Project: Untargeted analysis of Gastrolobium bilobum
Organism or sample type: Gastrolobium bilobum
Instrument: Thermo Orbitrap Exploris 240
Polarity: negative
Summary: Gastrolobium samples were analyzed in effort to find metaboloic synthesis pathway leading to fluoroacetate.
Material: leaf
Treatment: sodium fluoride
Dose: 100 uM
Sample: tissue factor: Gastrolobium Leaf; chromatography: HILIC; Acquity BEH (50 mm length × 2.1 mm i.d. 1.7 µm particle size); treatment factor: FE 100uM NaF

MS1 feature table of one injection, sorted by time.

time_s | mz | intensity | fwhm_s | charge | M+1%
98 | 300.094 | 2.4e5 | 1 | - | -
98 | 185.022 | 1.7e5 | 5 | - | -
98 | 208.986 | 1.7e5 | 15 | - | -
98 | 93.021 | 1.2e5 | 2 | - | -
98 | 126.905 | 5.6e4 | 6 | - | -
98 | 283.103 | 5.1e5 | 1 | 1 | 14
98 | 275.072 | 3.0e5 | 1 | - | -
98 | 132.992 | 2.3e5 | 16 | - | -
98 | 129.936 | 1.9e5 | 7 | - | -
98 | 177.903 | 1.7e5 | 2 | - | -
98 | 141.868 | 1.5e5 | 1 | - | -
98 | 213.880 | 5.7e5 | 1 | - | -
98 | 315.833 | 5.7e5 | 1 | - | -
98 | 170.871 | 4.7e5 | 7 | - | -
98 | 357.881 | 1.7e5 | 1 | - | -
98 | 173.829 | 1.6e5 | 1 | - | -
98 | 359.877 | 1.4e5 | 1 | - | -
98 | 98.972 | 1.2e5 | 2 | - | -
98 | 102.957 | 1.1e5 | 1 | - | -
98 | 248.887 | 9.0e4 | 7 | - | -
98 | 145.924 | 8.4e4 | 2 | - | -
98 | 277.876 | 5.2e4 | 5 | - | -
99 | 317.830 | 4.1e5 | 1 | - | -
99 | 192.900 | 2.2e5 | 1 | - | -
99 | 319.827 | 1.9e5 | 1 | - | -
99 | 128.878 | 9.6e4 | 2 | - | -
99 | 196.877 | 9.1e4 | 1 | - | -
99 | 265.886 | 2.3e5 | 1 | - | -
99 | 257.916 | 2.2e5 | 1 | - | -
99 | 295.874 | 1.4e5 | 1 | - | -
99 | 269.844 | 1.4e5 | 1 | - | -
99 | 183.835 | 5.6e5 | 1 | - | -
99 | 125.873 | 3.8e5 | 2 | - | -
99 | 440.661 | 3.3e5 | 1 | - | -
99 | 438.664 | 3.1e5 | 1 | - | -
99 | 223.900 | 1.9e5 | 1 | - | -
99 | 93.008 | 5.9e5 | 7 | - | -
99 | 116.929 | 4.4e5 | 5 | - | -
99 | 211.831 | 3.2e5 | 1 | - | -
99 | 127.870 | 2.2e5 | 1 | - | -
99 | 221.903 | 6.4e5 | 2 | - | -
99 | 94.925 | 4.6e5 | 1 | - | -
99 | 315.072 | 3.3e5 | 1 | - | -
99 | 177.845 | 2.2e5 | 1 | - | -
99 | 202.802 | 5.4e5 | 2 | - | -
99 | 263.809 | 2.2e5 | 1 | - | -
100 | 170.848 | 4.2e5 | 2 | - | -
100 | 177.837 | 3.7e5 | 1 | - | -
100 | 227.054 | 5.0e5 | 2 | - | -
100 | 222.851 | 4.9e5 | 2 | - | -
100 | 239.077 | 3.7e5 | 24 | - | -
100 | 162.836 | 3.2e5 | 1 | - | -
100 | 142.973 | 3.2e5 | 1 | - | -
100 | 184.868 | 2.9e5 | 2 | - | -
100 | 191.020 | 2.5e5 | 1 | - | -
100 | 220.854 | 5.7e5 | 2 | - | -
100 | 134.865 | 4.8e5 | 2 | - | -
100 | 254.827 | 3.4e5 | 2 | - | -
100 | 223.839 | 4.3e5 | 2 | - | -
100 | 191.817 | 3.1e5 | 1 | - | -
100 | 236.848 | 2.7e5 | 1 | - | -
100 | 64.455 | 1.8e5 | 1 | - | -
100 | 333.800 | 4.9e5 | 1 | - | -
100 | 136.892 | 4.8e5 | 2 | - | -
100 | 215.877 | 4.8e5 | 1 | - | -
100 | 337.793 | 3.3e5 | 1 | - | -
100 | 70.946 | 2.8e5 | 1 | - | -
100 | 335.796 | 4.5e5 | 1 | - | -
100 | 217.850 | 3.6e5 | 1 | - | -
100 | 297.823 | 3.3e5 | 1 | - | -
100 | 220.846 | 3.0e5 | 1 | - | -
100 | 287.811 | 2.4e5 | 1 | - | -
100 | 262.813 | 2.2e5 | 2 | - | -
101 | 184.877 | 4.0e5 | 1 | - | -
101 | 110.899 | 5.8e5 | 1 | - | -
101 | 119.908 | 2.6e5 | 2 | - | -
101 | 287.044 | 3.6e5 | 1 | - | -
101 | 129.963 | 5.8e5 | 1 | - | -
101 | 371.006 | 1.2e5 | 1 | - | -
102 | 300.878 | 6.6e4 | 1 | - | -
102 | 802.649 | 6.6e4 | 2 | - | -
102 | 843.630 | 6.4e4 | 1 | - | -
102 | 384.840 | 6.1e4 | 1 | - | -
102 | 548.766 | 4.2e5 | 2 | 1 | 12
102 | 632.728 | 1.6e5 | 2 | - | -
102 | 90.999 | 1.5e5 | 1 | - | -
102 | 885.612 | 5.4e4 | 1 | - | -
102 | 468.801 | 5.0e4 | 2 | - | -
102 | 842.631 | 5.6e4 | 1 | - | -
102 | 886.610 | 5.4e4 | 1 | - | -
102 | 552.764 | 5.2e4 | 1 | - | -
103 | 759.669 | 9.6e4 | 1 | - | -
103 | 634.726 | 8.8e4 | 2 | - | -
103 | 227.059 | 6.0e4 | 2 | - | -
103 | 800.650 | 7.9e4 | 1 | - | -
103 | 716.689 | 7.3e4 | 2 | - | -
103 | 801.650 | 8.9e4 | 2 | - | -
103 | 479.141 | 2.6e5 | 1 | 1 | 21
103 | 372.812 | 7.7e4 | 1 | - | -
103 | 370.815 | 1.5e5 | 1 | - | -
